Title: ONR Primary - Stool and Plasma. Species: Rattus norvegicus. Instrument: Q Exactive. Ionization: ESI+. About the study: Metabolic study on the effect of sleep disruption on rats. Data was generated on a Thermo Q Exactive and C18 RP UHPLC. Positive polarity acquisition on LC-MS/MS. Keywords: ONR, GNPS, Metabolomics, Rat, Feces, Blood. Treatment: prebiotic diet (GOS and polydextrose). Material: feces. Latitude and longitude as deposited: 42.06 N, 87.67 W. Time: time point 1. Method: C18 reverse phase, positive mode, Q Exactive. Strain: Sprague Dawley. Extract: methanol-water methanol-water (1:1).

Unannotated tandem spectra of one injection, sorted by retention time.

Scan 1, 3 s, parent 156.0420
72.9377: 36 / 73.9385: 2 / 74.0970: 16 /
90.9481: 19 / 108.9585: 4 / 113.9639: 53 /
114.9648: 2 / 115.9642: 5 / 130.0630: 12 /
131.9743: 35 / 132.9766: 2 / 133.9744: 3 /
156.0420: 100

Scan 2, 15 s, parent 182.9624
116.9883: 7 / 134.9989: 87 / 135.9996: 10 /
144.9830: 6 / 153.0094: 65 / 154.0101: 8 /
162.9937: 100 / 163.9945: 13 / 172.9778: 13

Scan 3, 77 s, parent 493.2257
70.0659: 10 / 76.9816: 7 / 84.0810: 11 /
136.8520: 8 / 333.1513: 22 / 476.9271: 9 /
493.2235: 100

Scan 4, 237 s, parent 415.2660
59.9482: 3 / 65.0451: 3 / 66.0960: 3 /
70.0658: 6 / 81.0706: 6 / 84.0814: 10 /
86.0970: 7 / 95.0860: 5 / 107.0491: 3 /
107.0859: 3 / 108.9133: 3 / 109.1016: 4 /
119.0857: 3 / 123.1175: 3 / 127.1119: 6 /
135.1179: 3 / 159.1165: 5 / 161.1326: 6 /
197.1340: 4 / 210.1287: 10 / 211.1462: 4 /
253.1944: 4 / 257.1500: 4 / 271.2063: 4 /
272.9872: 4 / 319.0583: 3 / 415.2666: 100

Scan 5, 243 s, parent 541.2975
52.9376: 5 / 70.0658: 6 / 70.9169: 5 /
71.0817: 5 / 86.0970: 12 / 123.0497: 6 /
165.0765: 6 / 184.9146: 5 / 285.1970: 7 /
408.2476: 8 / 464.2834: 13 / 541.2993: 100

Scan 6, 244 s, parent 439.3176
55.0550: 47 / 70.0658: 58 / 80.0319: 33 /
81.0702: 79 / 84.0814: 73 / 86.0973: 54 /
95.0860: 56 / 105.0702: 33 / 107.0860: 55 /
107.8464: 35 / 109.1011: 32 / 119.0853: 49 /
120.0811: 56 / 122.9399: 38 / 145.1011: 43 /
147.1160: 38 / 151.1110: 34 / 159.1167: 42 /
161.1319: 33 / 163.1488: 43 / 171.1164: 34 /
173.1330: 56 / 175.1486: 39 / 293.2103: 59 /
396.3717: 45 / 439.3163: 100

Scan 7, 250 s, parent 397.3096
70.0657: 25 / 79.0550: 20 / 81.0705: 66 /
84.0815: 24 / 91.0547: 25 / 93.0703: 31 /
95.0862: 37 / 105.0703: 36 / 107.0859: 21 /
109.1016: 43 / 119.0861: 31 / 121.1020: 25 /
122.1317: 18 / 133.1012: 24 / 141.1792: 19 /
145.1019: 26 / 147.1167: 21 / 159.1174: 56 /
161.1331: 34 / 173.1321: 31 / 213.1636: 20 /
253.1941: 31 / 254.2019: 22 / 370.7518: 26 /
379.2997: 50 / 397.3105: 100

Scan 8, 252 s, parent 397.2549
51.0377: 3 / 55.0549: 3 / 65.0025: 3 /
69.0708: 4 / 70.0659: 8 / 72.0815: 8 /
81.0705: 7 / 84.0813: 6 / 86.0969: 5 /
95.0858: 7 / 105.0707: 5 / 107.0858: 5 /
109.1015: 4 / 116.0712: 3 / 119.0856: 3 /
129.0703: 3 / 133.1017: 4 / 133.1379: 3 /
137.0709: 9 / 145.1009: 4 / 147.1169: 3 /
159.1160: 5 / 161.1329: 5 / 171.1171: 4 /
185.2110: 3 / 277.0330: 5 / 361.2871: 5 /
379.2444: 4 / 379.2983: 8 / 392.3276: 4 /
397.2566: 100

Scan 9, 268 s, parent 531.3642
84.0814: 7 / 86.0970: 14 / 97.8979: 5 /
245.8881: 6 / 263.2982: 6 / 277.8029: 6 /
531.3691: 100

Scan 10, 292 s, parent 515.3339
75.0266: 7 / 106.0657: 7 / 116.0715: 7 /
130.0977: 7 / 230.1545: 9 / 232.1692: 10 /
242.1546: 10 / 260.1640: 18 / 285.0808: 7 /
451.0005: 7 / 515.3313: 100

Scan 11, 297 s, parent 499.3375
63.9449: 2 / 75.0270: 3 / 284.2003: 3 /
499.3417: 100

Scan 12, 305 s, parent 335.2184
110.1355: 6 / 271.7544: 5 / 328.8920: 7 /
335.2184: 100

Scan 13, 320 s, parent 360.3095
81.0705: 81 / 82.0739: 46 / 89.0170: 41 /
95.0856: 91 / 96.0892: 77 / 107.0855: 66 /
109.1014: 68 / 110.1052: 62 / 119.0861: 51 /
121.1018: 78 / 122.1045: 100 / 135.1168: 64 /
147.1163: 77 / 149.1324: 63 / 150.1363: 62 /
162.1354: 66 / 176.1516: 56 / 203.1707: 63 /
240.2711: 51 / 263.1896: 63 / 274.1676: 50 /
305.7795: 50 / 358.2257: 59

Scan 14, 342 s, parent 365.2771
190.0999: 5 / 224.9457: 6 / 230.9013: 5 /
365.2764: 100

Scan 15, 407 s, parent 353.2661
191.7774: 5 / 230.1403: 10 / 353.2660: 100

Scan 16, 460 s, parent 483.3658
55.6845: 6 / 57.4691: 5 / 83.4479: 6 /
115.0369: 43 / 176.9410: 8 / 483.3665: 100

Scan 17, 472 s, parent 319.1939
56.9656: 19 / 91.8614: 5 / 172.0282: 6 /
218.0081: 5 / 319.1942: 100

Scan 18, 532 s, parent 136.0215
94.8996: 4 / 107.0499: 3 / 107.0860: 4 /
109.0767: 7 / 109.1014: 3 / 136.0217: 100

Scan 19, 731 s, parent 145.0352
84.9603: 17 / 97.0080: 8 / 102.9706: 4 /
121.9663: 12 / 122.0195: 100 / 145.0352: 4
